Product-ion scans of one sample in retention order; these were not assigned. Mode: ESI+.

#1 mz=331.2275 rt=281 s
mass_to_charge = [105.0336, 106.0363, 125.0962, 132.0662, 143.1075, 148.9896, 149.0597, 150.0626, 151.1208, 152.1124, 153.0974, 157.0902, 171.1001, 178.1731, 189.1123, 209.1101, 279.1943, 285.1355, 285.1992, 297.2034, 299.1226, 313.0997];
I = [10, 5, 8, 4, 5, 3, 100, 4, 3, 3, 3, 3, 46, 3, 16, 4, 11, 3, 4, 6, 3, 3];

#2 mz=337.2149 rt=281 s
mass_to_charge = [191.0361, 198.1195, 209.0785, 221.0710, 221.1212, 223.0829, 233.0547, 244.1726, 249.0939, 257.2370, 279.0940, 280.1646, 280.2693, 281.2649, 294.2456, 303.1943, 324.2448, 324.7140, 334.2129, 335.1793, 335.2181, 335.2943];
I = [24, 33, 28, 25, 26, 40, 27, 24, 25, 26, 27, 27, 30, 40, 26, 27, 29, 34, 27, 35, 55, 100];

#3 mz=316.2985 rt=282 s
mass_to_charge = [93.0569, 105.0334, 123.1173, 149.0596, 195.1057, 197.1909, 198.1929, 214.2182, 248.2358, 250.2523, 251.2551, 260.2336, 262.2536, 263.2372, 278.2477, 280.2632, 281.2661, 282.2688, 298.2737, 299.2795];
I = [2, 6, 2, 16, 2, 6, 3, 4, 5, 17, 3, 4, 2, 4, 4, 100, 15, 4, 8, 2];

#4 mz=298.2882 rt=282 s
mass_to_charge = [105.0314, 112.9642, 113.1312, 115.9636, 121.1025, 126.0915, 135.8403, 147.1243, 189.1637, 195.0446, 195.1418, 250.2499, 254.1277, 257.2491, 262.2510, 262.2847, 263.2417, 268.2686, 278.1349, 278.2487, 280.2632, 281.2674];
I = [5, 5, 6, 5, 6, 7, 6, 6, 5, 6, 6, 5, 5, 7, 8, 5, 8, 10, 5, 12, 100, 26];

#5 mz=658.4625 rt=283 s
mass_to_charge = [143.1051, 150.0643, 159.1191, 197.1831, 209.0441, 250.2565, 251.2477, 260.2356, 262.2473, 278.2472, 280.2609, 281.2652, 298.2727, 299.2741, 309.6718, 316.2834, 317.2884, 337.1116, 338.2689, 369.8865, 421.1562, 429.2868];
I = [4, 4, 5, 5, 4, 9, 7, 11, 7, 7, 45, 11, 17, 9, 6, 100, 25, 7, 8, 6, 5, 5];

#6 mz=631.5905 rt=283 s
mass_to_charge = [131.0400, 149.0697, 156.0797, 194.1099, 214.2180, 250.2553, 260.2331, 261.2383, 278.2468, 280.2610, 281.2642, 287.1233, 298.2778, 299.2795, 300.2862, 316.2843, 317.2877, 318.2932, 361.1811, 478.2406, 504.2807, 592.0079];
I = [4, 3, 3, 4, 3, 7, 5, 4, 8, 29, 6, 4, 16, 8, 4, 100, 19, 5, 3, 4, 3, 3];

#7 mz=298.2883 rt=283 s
mass_to_charge = [99.0802, 119.0652, 121.1018, 137.0992, 160.9908, 161.1446, 179.1804, 229.0771, 233.1518, 250.2520, 251.2407, 252.0083, 257.2479, 259.0516, 262.2591, 263.0739, 265.1743, 268.2642, 280.1912, 280.2637, 281.2656, 282.2700];
I = [6, 7, 14, 6, 6, 6, 6, 6, 9, 18, 7, 7, 17, 6, 8, 6, 6, 9, 6, 100, 22, 9];

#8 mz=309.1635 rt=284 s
mass_to_charge = [107.0471, 115.0563, 131.0513, 133.0634, 137.0600, 147.0821, 161.0594, 162.0676, 175.0763, 185.0961, 191.1066, 201.0936, 207.1405, 235.0775, 236.0803, 255.0979, 267.0993, 275.1996, 277.1203, 290.1868, 291.1933, 307.1886];
I = [38, 65, 45, 55, 59, 58, 83, 84, 39, 51, 70, 47, 40, 37, 37, 79, 49, 80, 64, 39, 100, 81];

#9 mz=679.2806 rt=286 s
mass_to_charge = [112.1120, 155.0051, 210.0803, 251.1190, 297.1931, 335.2318, 337.1032, 338.1110, 339.1999, 343.1856, 365.1352, 366.1386, 373.2171, 397.7025, 429.2497, 480.1820, 505.2672, 577.1005, 595.1325, 612.3491, 618.3419, 668.1418];
I = [6, 6, 6, 6, 6, 7, 81, 8, 6, 6, 100, 48, 6, 9, 6, 7, 7, 6, 7, 6, 6, 6];

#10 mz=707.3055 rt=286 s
mass_to_charge = [119.0848, 210.1348, 211.0931, 222.0951, 224.1207, 269.1557, 279.1805, 313.1104, 323.0716, 325.1863, 365.1382, 366.1374, 367.1822, 389.1914, 425.2794, 449.9302, 513.3083, 533.0917, 533.9781, 636.0541, 675.2844, 691.3448];
I = [10, 10, 15, 14, 10, 10, 10, 10, 12, 10, 100, 25, 14, 11, 10, 11, 10, 11, 12, 12, 10, 13];

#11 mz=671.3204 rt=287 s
mass_to_charge = [104.0617, 105.0335, 149.0576, 210.1178, 217.1079, 234.0637, 254.2482, 299.2432, 344.1308, 358.1983, 493.7577, 495.7966, 517.1809, 528.2914, 537.2040, 564.5781, 574.0238, 637.3500, 650.3161, 651.3132, 667.3350, 669.2761];
I = [23, 31, 28, 26, 27, 24, 25, 27, 31, 31, 25, 28, 25, 25, 31, 26, 25, 28, 35, 40, 39, 100];

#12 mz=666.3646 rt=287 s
mass_to_charge = [91.0545, 111.0452, 127.0761, 133.1035, 155.0705, 156.0792, 173.0822, 184.1248, 196.1320, 209.1213, 217.1052, 261.1394, 327.2128, 338.1103, 365.1354, 467.2234, 527.2499, 649.3046, 650.3036, 651.3137, 663.4066, 664.3301];
I = [6, 15, 7, 6, 62, 6, 23, 6, 7, 7, 19, 8, 7, 7, 7, 10, 8, 100, 55, 12, 8, 11];

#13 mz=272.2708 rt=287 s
mass_to_charge = [95.0858, 121.0632, 132.9452, 135.1160, 155.0101, 173.1320, 177.0893, 179.1459, 183.1709, 183.1978, 187.1155, 191.1021, 203.0137, 217.1976, 224.2349, 229.2123, 236.2378, 236.2958, 239.0546, 254.0010, 254.2455, 255.2510];
I = [5, 6, 5, 5, 6, 6, 6, 5, 5, 5, 6, 6, 6, 5, 18, 12, 14, 6, 5, 5, 100, 17];

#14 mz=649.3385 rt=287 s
mass_to_charge = [105.0722, 111.0460, 127.0748, 155.0708, 173.0771, 181.0298, 183.1010, 201.8708, 243.1796, 279.1606, 287.1200, 299.1228, 315.1227, 337.1050, 338.1092, 346.1536, 365.1287, 408.2198, 453.7596, 495.0531, 521.2813, 605.2856];
I = [8, 20, 18, 45, 13, 9, 8, 8, 10, 8, 8, 8, 11, 100, 23, 8, 20, 9, 10, 9, 8, 16];

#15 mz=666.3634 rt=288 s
mass_to_charge = [111.0460, 139.0386, 155.0683, 166.0838, 171.1139, 177.1317, 217.1088, 218.1071, 236.0697, 255.0892, 259.9552, 293.0908, 324.1807, 337.1062, 354.1981, 427.2585, 446.6761, 551.1983, 647.4181, 649.3049, 650.3163, 651.3132];
I = [35, 13, 40, 12, 11, 11, 16, 16, 12, 11, 12, 12, 12, 18, 14, 12, 14, 12, 13, 100, 25, 34];

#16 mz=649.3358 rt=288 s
mass_to_charge = [155.0701, 163.0713, 171.1000, 199.0977, 217.1039, 267.0527, 267.1696, 291.1639, 308.1972, 334.2387, 335.2184, 336.2262, 337.1039, 337.3540, 338.1053, 338.2348, 353.2034, 355.6703, 469.1187, 595.3270, 605.2679, 639.8866];
I = [26, 16, 10, 9, 13, 9, 10, 10, 12, 10, 30, 16, 100, 11, 35, 13, 19, 13, 10, 10, 10, 10];

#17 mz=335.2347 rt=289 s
mass_to_charge = [105.0722, 111.1121, 113.1354, 137.0830, 149.0593, 150.0628, 151.0688, 197.1106, 201.1510, 204.1315, 228.1573, 232.1451, 251.2609, 275.1354, 279.2330, 282.2521, 283.0176, 299.9969, 311.1898, 316.2835, 319.1908, 333.2048];
I = [64, 34, 31, 30, 72, 100, 34, 30, 30, 29, 31, 35, 35, 32, 30, 31, 31, 30, 51, 59, 50, 46];

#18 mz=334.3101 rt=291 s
mass_to_charge = [105.0329, 129.0538, 134.8873, 145.1006, 149.0600, 150.0629, 159.1135, 161.1371, 195.0975, 200.0471, 216.1323, 251.2011, 254.0929, 296.2685, 297.2111, 303.2915, 309.8085, 312.1508, 314.1599, 316.2844, 332.2278, 332.3173];
I = [21, 6, 7, 7, 100, 10, 7, 6, 6, 7, 6, 6, 6, 7, 6, 6, 7, 8, 6, 49, 8, 26];

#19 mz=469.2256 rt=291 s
mass_to_charge = [97.0679, 105.0674, 107.0606, 108.0876, 119.0858, 123.0821, 127.0759, 145.1006, 192.1288, 196.9683, 231.1374, 233.0701, 235.1144, 237.0514, 297.1659, 334.1006, 386.6812, 397.7027, 409.1804, 415.2442, 434.3237, 444.1331];
I = [34, 59, 30, 31, 32, 34, 30, 41, 41, 31, 36, 31, 34, 35, 34, 36, 31, 32, 100, 45, 31, 31];

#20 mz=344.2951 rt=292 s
mass_to_charge = [105.0339, 106.0343, 163.0751, 164.0757, 172.0950, 175.9850, 195.1142, 200.0836, 209.1534, 237.2198, 260.0609, 271.2181, 293.2107, 308.2670, 311.2277, 312.2210, 313.1915, 315.2040, 317.0777, 318.1550, 326.2209, 344.2916];
I = [49, 21, 100, 17, 7, 7, 6, 6, 6, 7, 7, 6, 15, 6, 11, 7, 9, 6, 6, 7, 12, 12];

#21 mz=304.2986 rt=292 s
mass_to_charge = [109.1020, 133.1012, 171.0857, 177.1237, 179.1433, 200.0499, 205.1128, 207.2112, 209.0614, 219.0948, 238.2521, 239.2607, 250.2524, 251.2326, 256.2623, 267.1966, 267.9599, 268.2613, 269.2630, 277.8798, 286.2766, 289.1857];
I = [35, 16, 16, 16, 15, 18, 15, 15, 15, 18, 19, 16, 20, 34, 42, 22, 17, 100, 20, 18, 82, 19];

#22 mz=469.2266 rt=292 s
mass_to_charge = [93.0704, 105.0722, 119.0892, 128.0730, 145.1030, 165.0144, 195.1253, 209.1477, 247.0303, 261.1105, 261.1587, 303.9185, 311.1832, 329.2193, 332.7136, 342.1699, 369.2789, 387.2640, 409.1776, 427.1761, 433.3029, 450.3438];
I = [37, 43, 43, 43, 41, 48, 45, 41, 39, 79, 37, 39, 39, 39, 43, 39, 39, 43, 100, 48, 43, 39];

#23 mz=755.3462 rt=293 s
mass_to_charge = [93.0666, 105.0750, 125.0584, 130.9240, 139.0737, 141.0683, 147.0472, 149.0868, 197.1358, 220.1320, 251.0183, 265.1551, 282.1519, 336.1972, 355.2990, 362.2174, 363.2020, 437.2511, 454.2991, 459.2784, 592.3517, 737.9182];
I = [69, 100, 71, 69, 77, 91, 83, 74, 80, 71, 69, 80, 74, 74, 74, 69, 69, 74, 74, 69, 69, 71];

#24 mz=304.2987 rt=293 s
mass_to_charge = [122.0760, 131.9292, 136.0884, 141.0621, 153.0918, 182.0370, 198.0907, 218.1158, 238.2535, 239.2514, 240.2798, 251.1191, 251.2672, 253.8774, 256.2626, 266.2830, 268.2615, 269.2572, 286.2730, 287.2803, 293.1621, 300.1002];
I = [17, 17, 23, 17, 20, 17, 20, 22, 17, 17, 20, 17, 17, 18, 29, 17, 100, 18, 80, 29, 20, 20];

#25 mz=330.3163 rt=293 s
mass_to_charge = [98.9830, 105.0328, 149.0594, 150.0603, 155.0224, 155.1042, 175.0761, 194.1654, 208.1395, 229.2278, 237.2167, 249.2258, 252.2010, 253.1176, 262.1331, 262.2491, 264.2719, 291.2961, 294.2795, 295.2816, 311.2238, 312.2894];
I = [11, 40, 100, 12, 7, 7, 8, 7, 7, 7, 8, 7, 7, 10, 7, 7, 18, 7, 76, 27, 10, 10];

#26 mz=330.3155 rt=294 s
mass_to_charge = [95.0838, 98.9824, 105.0338, 137.0550, 141.1259, 149.0600, 150.0625, 153.0952, 200.0495, 207.1567, 217.9924, 227.1133, 234.0971, 262.2533, 264.2670, 265.2720, 277.2150, 288.1215, 294.2779, 295.2798, 296.2752, 312.2917];
I = [5, 8, 20, 4, 4, 100, 11, 7, 5, 4, 5, 5, 4, 6, 18, 7, 6, 4, 69, 16, 5, 13];

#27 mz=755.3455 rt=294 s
mass_to_charge = [115.0554, 117.0754, 121.0610, 124.0834, 129.0679, 142.0818, 167.0794, 173.1268, 195.1155, 196.1236, 199.1116, 212.1170, 213.1231, 243.1423, 267.1723, 348.7034, 374.2011, 459.2696, 487.5255, 593.6394, 695.2785, 712.2244];
I = [49, 100, 96, 47, 51, 74, 55, 53, 98, 53, 74, 65, 57, 69, 51, 49, 49, 49, 61, 49, 71, 49];

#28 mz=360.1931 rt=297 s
mass_to_charge = [100.0743, 105.0339, 120.0850, 153.0950, 163.0751, 164.0790, 177.1766, 181.0859, 189.1254, 196.0373, 196.0930, 203.1067, 221.9737, 231.1253, 231.1857, 239.0946, 292.0839, 300.0107, 323.1896, 327.2185, 341.1958, 358.1531];
I = [5, 36, 4, 5, 100, 14, 5, 4, 4, 4, 5, 4, 4, 4, 5, 4, 4, 4, 6, 4, 5, 4];

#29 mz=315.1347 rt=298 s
mass_to_charge = [96.9308, 105.0331, 106.0405, 111.1142, 119.0848, 149.0587, 150.0647, 173.0640, 173.9021, 175.1472, 199.0948, 203.0137, 217.1946, 241.1219, 245.2264, 261.2164, 263.2437, 265.1809, 277.1906, 279.1938, 284.1761, 294.2782];
I = [9, 26, 8, 7, 7, 100, 14, 9, 8, 9, 11, 8, 8, 10, 16, 8, 16, 8, 10, 15, 9, 11];

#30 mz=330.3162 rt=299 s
mass_to_charge = [93.0512, 105.0341, 107.0853, 125.0941, 147.0544, 149.0595, 150.0611, 211.2084, 262.2468, 264.2674, 276.1985, 276.2819, 277.2127, 278.2188, 292.2618, 294.2785, 295.2856, 312.2896, 313.2928, 314.2973, 320.1726, 321.1660];
I = [7, 19, 5, 8, 5, 100, 6, 8, 9, 16, 5, 5, 5, 5, 6, 96, 20, 16, 12, 5, 5, 5];

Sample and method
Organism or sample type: Homo sapiens
Mass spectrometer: maXis
Preparation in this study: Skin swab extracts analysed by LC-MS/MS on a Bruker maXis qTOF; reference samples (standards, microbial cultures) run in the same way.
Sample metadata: material: skin swab
Study: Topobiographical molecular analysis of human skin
